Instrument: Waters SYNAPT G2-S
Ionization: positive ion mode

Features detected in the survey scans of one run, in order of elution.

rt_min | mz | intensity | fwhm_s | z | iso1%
11.93 | 721.9685 | 2.5e3 | 58 | - | -
11.93 | 741.4519 | 2.4e3 | 32 | - | -
11.93 | 749.4615 | 2.4e3 | 37 | - | -
11.93 | 761.2731 | 2.3e3 | 46 | - | -
11.93 | 707.2913 | 2.1e3 | 29 | - | -
11.93 | 757.0881 | 2.1e3 | 29 | - | -
11.99 | 778.4978 | 3.7e3 | 58 | - | -
11.99 | 720.4579 | 3.4e3 | 87 | - | -
11.99 | 724.1322 | 2.8e3 | 32 | 3 | 94
11.99 | 699.4315 | 2.7e3 | 51 | - | -
11.99 | 761.9924 | 2.6e3 | 58 | - | -
11.99 | 740.4775 | 2.6e3 | 37 | - | -
11.99 | 734.4707 | 2.5e3 | 42 | - | -
11.99 | 701.6084 | 2.5e3 | 36 | - | -
11.99 | 799.7040 | 2.3e3 | 46 | - | -
11.99 | 726.9668 | 1.8e3 | 41 | - | -
11.99 | 694.2679 | 1.7e3 | 46 | - | -
11.99 | 819.5132 | 1.7e3 | 37 | - | -
12.07 | 776.5012 | 3.0e3 | 49 | - | -
12.07 | 721.4514 | 2.9e3 | 36 | - | -
12.07 | 670.0840 | 2.4e3 | 17 | - | -
12.07 | 721.6454 | 2.0e3 | 29 | - | -
12.07 | 717.7848 | 2.0e3 | 41 | - | -
12.07 | 733.1317 | 1.9e3 | 46 | - | -
12.07 | 673.4171 | 1.9e3 | 61 | - | -
12.13 | 752.4812 | 2.9e3 | 54 | - | -
12.13 | 700.4476 | 2.8e3 | 46 | - | -
12.13 | 817.5282 | 2.7e3 | 29 | - | -
12.13 | 665.4066 | 2.7e3 | 37 | - | -
12.13 | 707.9509 | 2.0e3 | 51 | - | -
12.13 | 796.0072 | 1.8e3 | 32 | - | -
12.13 | 686.9310 | 1.6e3 | 41 | - | -
12.21 | 695.4342 | 3.3e3 | 46 | - | -
12.21 | 733.9715 | 2.9e3 | 20 | - | -
12.21 | 727.7962 | 2.4e3 | 41 | - | -
12.21 | 714.9644 | 2.2e3 | 37 | - | -
12.21 | 746.8092 | 2.1e3 | 29 | - | -
12.27 | 704.4455 | 3.1e3 | 61 | - | -
12.27 | 768.4979 | 1.9e3 | 49 | - | -
12.27 | 698.9353 | 1.9e3 | 37 | - | -
12.27 | 700.9399 | 1.7e3 | 58 | - | -
12.33 | 715.4490 | 2.6e3 | 41 | - | -
12.33 | 749.4856 | 2.5e3 | 37 | - | -
12.33 | 751.8122 | 1.8e3 | 41 | - | -
12.41 | 724.4714 | 3.6e3 | 99 | - | -
12.41 | 790.5081 | 2.6e3 | 22 | - | -
12.41 | 705.9385 | 2.4e3 | 42 | - | -
12.47 | 746.4644 | 2.7e3 | 65 | - | -
12.47 | 686.4313 | 2.6e3 | 54 | - | -
12.47 | 785.4991 | 2.4e3 | 42 | 1 | 73
12.47 | 724.9620 | 2.2e3 | 29 | - | -
12.47 | 702.6207 | 1.9e3 | 22 | - | -
12.47 | 727.1278 | 1.6e3 | 37 | - | -
12.55 | 714.4631 | 2.6e3 | 66 | - | -
12.55 | 801.5174 | 2.5e3 | 36 | - | -
12.55 | 780.5005 | 2.4e3 | 46 | - | -
12.55 | 759.4817 | 2.3e3 | 54 | - | -
12.55 | 679.4344 | 2.2e3 | 41 | - | -
12.55 | 819.5205 | 2.1e3 | 46 | - | -
12.55 | 743.9735 | 1.8e3 | 24 | - | -
12.61 | 742.4741 | 3.0e3 | 46 | - | -
12.61 | 736.4741 | 2.5e3 | 49 | - | -
12.61 | 702.7807 | 2.1e3 | 36 | - | -
12.61 | 772.8326 | 1.5e3 | 29 | - | -
12.69 | 727.4555 | 3.4e3 | 61 | - | -
12.69 | 751.4886 | 2.8e3 | 34 | - | -
12.69 | 716.4431 | 2.6e3 | 41 | - | -
12.69 | 697.4457 | 2.6e3 | 29 | - | -
12.69 | 771.4991 | 2.4e3 | 25 | - | -
12.69 | 817.5183 | 2.4e3 | 34 | - | -
12.69 | 749.9818 | 1.9e3 | 29 | - | -
12.69 | 682.4396 | 1.8e3 | 37 | - | -
12.75 | 744.4777 | 3.8e3 | 25 | - | -
12.75 | 749.4679 | 2.5e3 | 20 | - | -
12.75 | 704.4615 | 2.2e3 | 46 | - | -
12.75 | 715.4667 | 1.9e3 | 42 | - | -
12.75 | 812.5202 | 1.9e3 | 37 | - | -
12.75 | 832.5316 | 1.7e3 | 34 | - | -
12.75 | 749.3010 | 1.4e3 | 25 | - | -
12.81 | 734.4786 | 3.2e3 | 29 | - | -
12.81 | 730.4707 | 2.1e3 | 75 | - | -
12.81 | 695.4484 | 1.7e3 | 25 | - | -
12.89 | 726.4732 | 2.0e3 | 49 | - | -
12.95 | 173.0783 | 1.8e3 | 58 | - | -
13.09 | 738.8022 | 1.8e3 | 41 | - | -
13.09 | 727.4685 | 1.6e3 | 25 | - | -
13.17 | 170.0961 | 4.0e3 | 150 | - | -
13.17 | 745.4792 | 3.5e3 | 24 | - | -
13.29 | 217.1040 | 2.9e3 | 100 | - | -
13.29 | 739.4619 | 2.2e3 | 38 | - | -
13.66 | 111.9680 | 3.3e3 | 32 | - | -
13.66 | 127.9784 | 9.8e2 | 33 | - | -
13.72 | 184.8848 | 4.5e3 | 17 | - | -
13.72 | 156.8898 | 3.2e3 | 20 | - | -
13.72 | 197.9164 | 1.8e3 | 23 | - | -
13.72 | 239.8883 | 1.1e3 | 25 | - | -
13.72 | 196.8853 | 1.0e3 | 32 | - | -
13.72 | 273.8563 | 9.0e2 | 15 | - | -
13.72 | 229.8597 | 4.3e2 | 32 | - | -
13.78 | 102.0129 | 8.9e2 | 52 | - | -
